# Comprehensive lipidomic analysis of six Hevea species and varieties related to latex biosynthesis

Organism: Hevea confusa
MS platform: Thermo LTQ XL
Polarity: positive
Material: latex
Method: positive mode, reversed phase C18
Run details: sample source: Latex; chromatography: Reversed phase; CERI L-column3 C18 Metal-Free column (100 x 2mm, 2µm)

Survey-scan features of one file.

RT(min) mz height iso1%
8.51 203.2 2.2e3 -
8.54 583.2 3.5e3 -
8.55 341.1 5.8e3 -
8.55 221.1 3.7e3 -
8.55 219.2 2.7e3 -
8.55 236.2 1.4e3 -
8.56 487.3 5.5e3 -
8.58 1146.6 2.3e3 -
8.59 225.0 3.3e3 -
8.59 621.1 2.1e3 -
8.65 595.2 6.9e3 -
8.65 219.2 2.0e3 -
8.68 487.3 4.5e3 -
8.68 341.1 4.3e3 -
8.74 551.4 9.7e3 -
8.74 528.4 3.4e3 -
8.74 349.2 2.7e3 -
8.76 221.1 4.5e3 -
8.76 223.1 3.7e3 -
8.78 415.1 6.3e3 -
8.78 341.1 4.3e3 -
8.85 355.1 9.4e3 18
8.85 429.1 5.5e3 -
8.87 209.1 1.9e3 -
8.92 341.1 4.7e3 -
8.93 431.2 2.2e3 -
8.95 299.1 6.4e3 -
8.95 791.4 4.1e3 -
8.95 504.1 2.4e3 -
8.97 429.1 4.3e3 -
8.98 341.1 5.1e3 -
8.99 790.4 8.3e3 -
9.00 595.2 8.1e3 -
9.00 225.0 2.4e3 -
9.02 762.3 4.7e3 -
9.02 497.2 4.0e3 -
9.06 203.1 2.3e3 -
9.06 249.1 2.3e3 -
9.09 596.2 4.3e3 -
9.09 1146.6 2.6e3 -
